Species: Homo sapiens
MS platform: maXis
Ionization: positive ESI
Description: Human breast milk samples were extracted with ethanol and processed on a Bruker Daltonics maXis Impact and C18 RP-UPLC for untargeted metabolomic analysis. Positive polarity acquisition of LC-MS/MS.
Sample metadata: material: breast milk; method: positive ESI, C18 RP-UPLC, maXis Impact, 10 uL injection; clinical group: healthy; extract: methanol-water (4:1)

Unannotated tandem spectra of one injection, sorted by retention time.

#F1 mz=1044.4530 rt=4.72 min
**above 50% of base peak** 226.1184 354.1765
**10-50%** 136.0778 169.1334 183.1489 185.1275 197.1286 198.1218 205.1199 211.1432 226.1549 243.1454 261.1228 298.1760 298.2108 323.1707 426.2339 448.2314 453.2439 572.3301 572.8307 604.3298 620.3760 648.4435 729.3986 744.4274 785.4493 862.4819 873.5483 889.5260 890.0223 890.5274 905.4922 1038.1304 1038.6218 1039.1226

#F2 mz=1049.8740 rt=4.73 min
**above 50% of base peak** 226.1187 354.1780
**10-50%** 110.0732 136.0754 157.1350 159.0916 183.1496 185.1301 197.1287 205.1214 211.1448 217.1322 226.1540 233.1274 261.1240 298.2139 323.1696 325.1881 337.1493 355.1775 448.2278 453.2454 533.3071 572.3275 604.3353 615.3646 663.4100 729.3968 812.4417 862.4810 873.5566 889.5178 890.0195 905.4914 1038.1270 1038.6169

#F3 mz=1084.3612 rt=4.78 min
**above 50% of base peak** 226.1176 436.2561 600.3177
**10-50%** 183.1508 198.1246 211.1429 226.1535 227.1214 230.1130 252.1110 257.1221 280.1672 323.1753 327.1674 354.1749 365.2242 397.2186 448.2290 453.2698 511.2849 572.3165 601.3315 624.3680 681.3771 729.4054 784.9568 785.4537 813.4434 825.4312 826.4257 862.4730 889.5342 890.0121 905.4957 946.5236 1036.5721

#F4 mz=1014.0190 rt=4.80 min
**above 50% of base peak** 226.1186
**10-50%** 101.0724 169.1342 183.1486 197.1279 198.1241 205.1183 211.1448 227.1738 233.1277 280.1654 309.1554 323.1699 327.1660 354.1765 355.2346 408.2607 426.2321 436.2567 440.2492 453.2461 473.7684 511.2877 572.3297 598.3023 604.3268 624.3726 696.4068 697.3695 729.4006 862.4720 873.5547 889.5155 890.0319 946.5291 952.5308

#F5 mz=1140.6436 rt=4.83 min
**above 50% of base peak** 183.1494 226.1188 624.3741 1051.5944
**10-50%** 115.0856 197.1280 198.1250 226.1563 227.1766 280.1686 309.1544 323.1715 325.1862 327.1665 339.1982 354.1755 355.2355 408.2223 426.2347 436.2526 440.2545 453.2463 511.2849 552.3143 572.3337 598.3030 625.3753 696.4080 697.3693 729.4093 862.4792 889.5233 946.5375 952.5264 1052.5969 1053.5920

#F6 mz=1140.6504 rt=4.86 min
**above 50% of base peak** 226.1191 624.3693
**10-50%** 183.1489 197.1302 198.1253 211.1423 226.1557 227.1727 252.1093 280.1632 309.1547 323.1708 324.1713 327.1668 354.1814 355.2333 426.2323 436.2541 440.2451 453.2441 511.2889 512.2812 552.3159 596.3703 598.3055 696.4145 697.3899 729.4062 740.3633 744.4297 784.9446 862.4787 952.5099 1051.5929 1052.5996 1059.6196

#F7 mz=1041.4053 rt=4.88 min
**above 50% of base peak** 226.1179 345.1766
**10-50%** 110.0767 183.1492 198.1184 211.1452 245.1288 316.1502 323.1672 327.1592 346.1775 408.2573 421.2881 436.2507 507.2300 567.3259 598.2960 652.3212
**below 10%** 115.0907 120.0800 129.1120 200.1019 204.0874 228.1363 230.1111 282.1892 325.1800 409.2649 419.2338 424.2793 470.2544 555.3247 663.4318 780.4229 988.5423 995.0430

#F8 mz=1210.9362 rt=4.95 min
**above 50% of base peak** 211.1453 226.1189
**10-50%** 115.0860 129.1038 169.0950 169.1313 183.1493 198.1257 226.1542 227.1202 233.1282 245.1286 268.1663 282.1811 323.1716 324.2321 327.1653 339.2025 340.1643 344.1934 367.2337 408.2571 410.2396 436.2554 437.2192 453.2457 473.2384 480.3157 511.2852 566.3224 578.3029 598.2979 624.3677 625.3677 677.3974 889.5425

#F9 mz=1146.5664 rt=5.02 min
**above 50% of base peak** 211.1437 226.1177
**10-50%** 110.0716 136.0755 169.1338 183.1489 198.1237 226.1543 227.1178 245.1298 268.1640 318.1442 323.1707 324.2311 327.1648 339.2018 340.1624 354.1755 367.2317 408.2587 410.2395 436.2534 437.2555 453.2430 473.2404 511.2878 533.3073 566.3287 578.2927 598.3013 624.3680 776.4653 862.4750 889.5441 1059.6185 1143.6455

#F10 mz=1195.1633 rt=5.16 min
**above 50% of base peak** 226.1189 268.1299 381.2121 436.2524
**10-50%** 183.1497 211.1434 226.1499 257.1247 286.1394 309.1533 323.1714 327.1666 354.1753 371.2265 399.2212 408.2603 437.2585 440.2482 453.2426 470.2413 507.2234 511.2845 572.3273 598.3019 624.3722 697.3687 784.9416 862.4749 946.5380 970.0314 1059.6217 1060.6001 1061.2556 1061.5985 1143.6481 1144.6519

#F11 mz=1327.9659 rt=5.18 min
**above 50% of base peak** 226.1184 381.2127 399.2226
**10-50%** 183.1480 198.1297 211.1428 226.1577 260.1006 268.1286 286.1372 309.1544 323.1691 327.1639 339.2039 354.1761 371.2283 408.2624 436.2555 437.2587 470.2436 507.2268 511.2851 550.3260 598.2999 624.3704 648.4352 862.4694 905.4437 946.5376 947.5441 1059.6106 1060.6110 1060.9242 1143.6406 1144.6665 1293.3843

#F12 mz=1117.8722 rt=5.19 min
**above 50% of base peak** 226.1190
**10-50%** 101.0728 110.0732 169.0993 183.1499 197.1269 198.1230 199.1813 211.1457 226.1569 227.1169 243.1080 244.1659 245.1290 261.1225 268.1634 282.1828 323.1703 327.1664 340.1664 367.2325 410.2354 436.2593 453.2464 473.2335 480.3194 566.3303 578.3104 584.8035 624.3663 677.3904 776.4625 862.4730 889.5570 890.5428 1072.5946

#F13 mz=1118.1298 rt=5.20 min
**above 50% of base peak** 183.1498 226.1196
**10-50%** 115.0853 169.0955 169.1322 198.1254 199.1808 211.1457 226.1530 245.1326 268.1639 282.1797 318.1444 323.1744 339.2348 340.1625 344.1979 367.2318 410.2430 425.2471 436.2522 453.2459 454.2374 470.2495 473.2400 566.3274 578.3046 585.3091 677.4021 683.3637 699.3377 727.9269 776.4717 777.4626 889.5477 975.5693

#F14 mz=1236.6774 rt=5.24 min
**above 50% of base peak** 226.1192 341.1811
**10-50%** 169.1338 183.1497 197.1232 198.1242 211.1421 227.1029 257.1211 268.1267 286.1395 309.1587 323.1670 325.1881 327.1688 367.2328 381.2121 399.2225 408.2815 411.2411 436.2547 453.2425 511.2838 596.3707 598.3096 624.3702 697.3613 887.4885 905.4861 946.5702 1059.6184 1060.6238 1217.3297
**below 10%** 245.1262 397.2215 493.2721

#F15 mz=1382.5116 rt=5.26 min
**above 50% of base peak** 226.1173 244.1628 268.1661 367.2320 410.2372 566.3288 578.2984 1284.6951 1363.7372 1364.7354
**10-50%** 211.1467 217.1329 282.1796 318.1432 340.1631 344.1920 437.2146 453.2470 460.2226 465.2137 473.2376 480.3181 495.2952 671.4041 682.3592 736.3729 776.4640 788.4280 789.4575 846.4384 890.5449 961.4792 1168.6166 1171.6130 1285.6927 1365.7523

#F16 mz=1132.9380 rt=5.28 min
**above 50% of base peak** 226.1184
**10-50%** 115.0882 136.0761 169.1342 183.1496 197.1241 198.1240 211.1428 226.1524 245.1305 249.1606 268.1668 280.1641 282.1809 310.2131 318.1406 323.1701 327.1684 340.1641 354.1736 367.2292 388.1676 410.2358 436.2575 453.2424 473.2404 511.2847 550.3292 564.3194 566.3289 624.3696 683.3751 889.5447 905.4919 906.4892 1008.5414

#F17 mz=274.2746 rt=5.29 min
**above 50% of base peak** 274.2735
**10-50%** 256.2617
**below 10%** 106.0829 131.0866 137.0138 141.1323 176.9758 181.0050 187.1290 201.0458 212.2494 213.2345 222.0710 237.0967 237.2043 239.0977 241.0929 257.2655

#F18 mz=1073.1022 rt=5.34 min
**above 50% of base peak** 226.1184
**10-50%** 101.0714 169.0975 169.1328 183.1500 197.1288 198.1251 211.1445 212.1426 226.1550 227.1193 227.1773 245.1277 268.1669 282.1816 323.1691 340.1602 342.1840 354.1749 356.1875 367.2313 408.2589 410.2385 422.2445 436.2534 453.2458 470.2379 480.3157 488.2907 511.2899 566.3256 578.2919 598.3041 624.3730 727.9022 862.4733

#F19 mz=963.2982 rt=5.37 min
**above 50% of base peak** 226.1176
**10-50%** 86.0985 101.0744 115.0858 120.0807 136.0763 169.1344 183.1490 184.1545 197.1293 198.1246 209.0927 211.1440 217.1333 226.1485 227.1757 261.1251 268.1667 294.1802 323.1742 340.1673 354.1734 436.2534 437.2167 453.2440 566.3281 578.2983 663.4166 677.3934
**below 10%** 169.0997 326.1895 410.2387 473.2412 507.2570 862.4722 946.5295

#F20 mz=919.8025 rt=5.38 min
**above 50% of base peak** 226.1177
**10-50%** 86.1005 110.0722 115.0854 129.1040 183.1510 197.1298 198.1228 205.1165 211.1460 217.1347 233.1279 243.1409 268.1307 323.1706 325.1796 327.1651 339.1835 340.1670 354.1748 408.2624 436.2549 440.2496 453.2504 507.2217 508.2248 511.2882 523.3237 533.3034 552.3130 604.3212 608.3317 624.3746 729.4058 807.4611 903.5126

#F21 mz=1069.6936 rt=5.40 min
**above 50% of base peak** 226.1184
**10-50%** 169.1331 183.1484 211.1432 226.1570 268.1661 298.1716 323.1705 325.1838 339.2020 354.1757 408.2654 410.2377 436.2539 453.2441 480.3163 511.2850 578.3022 598.3048 624.3795 648.4413 697.3685 862.4758
**below 10%** 101.0738 197.1329 198.1297 205.1213 280.1645 309.1558 340.1635 341.2151 342.1895 470.2416 572.3214 776.4628 812.4446

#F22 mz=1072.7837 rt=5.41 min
**above 50% of base peak** 183.1486 226.1181
**10-50%** 115.0852 136.0762 169.0982 169.1327 197.1248 198.1236 205.1177 211.1447 212.1446 226.1507 227.1188 268.1627 294.1813 327.1692 340.1642 356.1897 367.2332 410.2372 436.2566 453.2408 470.2418 473.2382 487.2683 550.3001 566.3304 572.3217 578.3047 624.3733 625.3707 677.3970 697.3589 753.4366 862.4739 905.4910

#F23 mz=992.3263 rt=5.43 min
**above 50% of base peak** 226.1182
**10-50%** 110.0766 115.0879 120.0826 183.1497 197.1318 198.1234 200.1378 211.1418 226.1579 233.1279 245.1289 261.1234 268.1640 294.1788 323.1696 340.1624 354.1725 367.2499 436.2583 437.2610 453.2408 473.2404 507.2291 509.3098 566.3309 624.3674 776.4649
**below 10%** 169.1371 327.1717 473.7684 578.3248 606.3639 808.4158 846.4307 890.0120

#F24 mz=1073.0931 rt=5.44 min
**above 50% of base peak** 183.1497 226.1188
**10-50%** 115.0872 169.1322 197.1288 198.1236 199.1049 211.1423 226.1553 233.1303 245.1322 260.1116 280.1620 294.1818 309.1587 323.1762 327.1667 340.1635 340.1927 354.1749 367.2320 422.2488 436.2563 453.2419 470.2445 473.2402 483.2885 493.2726 511.2854 598.3026 624.3719 625.3683 666.3611 862.4774 889.5404 905.4899

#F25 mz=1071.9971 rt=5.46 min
**above 50% of base peak** 226.1192
**10-50%** 169.0951 183.1499 197.1275 198.1242 211.1434 226.1524 245.1263 268.1668 282.1787 309.1575 327.1694 339.2026 340.1617 342.1872 354.1767 367.2396 422.2431 436.2560 440.2488 453.2384 507.2209 511.2840 566.3388 578.2928 598.3066 624.3792 640.3806 862.4725 863.4745
**below 10%** 129.1006 257.1262 323.1760 388.1678 599.3100 873.5419

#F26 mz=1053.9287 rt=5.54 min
**above 50% of base peak** 226.1170
**10-50%** 129.1036 136.0753 169.1340 183.1564 197.1262 198.1261 203.1252 227.1171 228.1355 230.1102 260.1074 268.1288 309.1621 323.1773 324.1693 325.1844 354.1826 408.2609 423.2309 436.2586 437.2250 440.2480 453.2474 470.2408 487.2687 505.3092 511.2859 598.3030 661.4067 697.3665 730.4048 784.9268 845.4548 862.4842 905.4768

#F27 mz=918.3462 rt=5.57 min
**above 50% of base peak** 183.1485 226.1208
**10-50%** 129.1034 169.0987 169.1414 198.1247 209.0910 211.1456 218.1356 226.1555 240.0925 252.1118 318.1479 323.1700 324.2281 327.1621 342.1804 354.1759 355.1803 356.1833 396.2296 436.2516 453.2492 465.2056 469.2692 470.2354 507.2254 511.2971 598.3007 624.3794 632.3554 660.8825 777.4171 854.4258 889.5233 905.4800

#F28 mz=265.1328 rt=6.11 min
**above 50% of base peak** 247.1207 265.1322
**10-50%** 211.1001 229.1124 248.1236
**below 10%** 95.0503 99.9860 144.0073 146.9949 149.0137 161.9825 202.8928 207.0078 212.1113 230.1136 231.0951 247.2113

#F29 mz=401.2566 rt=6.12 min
**above 50% of base peak** 247.1216 265.1310
**10-50%** 211.0997 229.1117 283.1424
**below 10%** 212.0990 230.1166 231.1407 248.1279 249.1521 266.1341 267.1384

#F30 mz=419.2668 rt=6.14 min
**above 50% of base peak** 247.1219 265.1323
**10-50%** 211.1003 229.1113
**below 10%** 248.1279 266.1353 283.1418 419.2649

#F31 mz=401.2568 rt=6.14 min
**above 50% of base peak** 247.1225 265.1317
**10-50%** 211.1013 229.1130 283.1444
**below 10%** 195.1190 228.9871 247.1891 248.1266 249.1553 266.1358 267.1295 284.1445 287.1765 309.1714 327.1806 333.9592

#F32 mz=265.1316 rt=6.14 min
**above 50% of base peak** 247.1217 265.1317
**10-50%** 211.0992 229.1079 248.1257
**below 10%** 98.9775 110.9770 111.0387 117.9950 118.0681 128.9864 151.0487 153.0154 178.1013 185.1096 212.1025 227.0870 230.1147 231.1192 247.2597 249.1204 257.0610

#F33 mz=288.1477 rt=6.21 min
**above 50% of base peak** 247.1209 265.1319
**10-50%** 211.1015
**below 10%** 95.0840 100.9732 125.0036 131.0025 149.0596 157.0554 158.0936 160.0188 168.9388 171.0939 181.0427 185.0091 192.9501 199.0345 215.1439 223.0502 230.1153 237.9908 248.1234 253.0424 255.7928 259.1685 265.1956 266.1347 269.1789 276.7955 278.2054 283.1408 283.8408

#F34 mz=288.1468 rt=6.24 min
**above 50% of base peak** 247.1257 265.1325
**10-50%** 229.1108 266.1382
**below 10%** 107.0500 145.0479 149.0093 163.0052 164.0381 170.9193 174.9874 185.1040 190.9615 195.1040 205.0073 211.1022 215.0940 230.1123 234.1056 243.0261 263.1307

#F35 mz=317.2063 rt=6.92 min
**above 50% of base peak** 275.1539
**10-50%** 149.0588 239.1309 257.1433 293.1625
**below 10%** 105.0323 109.0672 135.0058 140.0252 153.0409 154.9732 157.0440 158.9694 161.0244 161.0509 167.0368 174.9963 187.0066 191.0641 211.0162 215.0551 240.0785 241.1070 243.1223 243.1446 247.1539 258.1435 276.1571 277.1578 279.1945 293.1255 294.1645 310.1483 311.1847

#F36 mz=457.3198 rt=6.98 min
**above 50% of base peak** 275.1533
**10-50%** 239.1326 257.1430 276.1552 293.1634
**below 10%** 258.1478 277.1879 294.1660 311.1754

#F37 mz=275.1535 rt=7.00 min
**above 50% of base peak** 275.1543
**10-50%** 239.1323 257.1432
**below 10%** 84.9590 90.9731 119.0130 129.0234 151.0288 152.0447 163.0266 176.0331 184.0718 189.0762 190.0501 192.1181 193.0371 207.0554 211.9640 212.1523 217.0722 219.1802 240.1340 241.1656 256.2141 256.2571 258.1465 259.1432 259.1803 260.3054 273.1396

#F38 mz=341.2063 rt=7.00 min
**above 50% of base peak** 275.1520
**10-50%** 174.9887 239.1302 257.1380 276.1554 293.1616 341.2055
**below 10%** 116.9803 120.0876 130.9791 130.9970 139.9957 140.9860 142.9763 145.0188 148.9661 149.0241 152.0097 156.9783 157.0132 158.0166 173.0091 177.0198 177.0431 185.9982 189.0042 191.0298 203.0195 231.0939 247.1042 255.0962 258.0504 277.1545 282.1719 312.1726 339.2227

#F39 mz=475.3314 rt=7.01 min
**above 50% of base peak** 275.1530
**10-50%** 239.1314 257.1448 293.1637
**below 10%** 276.1571 279.1484 294.1675 311.1716 439.3087 457.3265 458.3213

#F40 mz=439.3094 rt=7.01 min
**above 50% of base peak** 275.1531
**10-50%** 239.1298 257.1425 276.1555 293.1633
**below 10%** 107.0467 121.1019 201.1842 240.1375 258.1482 275.3403 277.1580 294.1651 311.1745
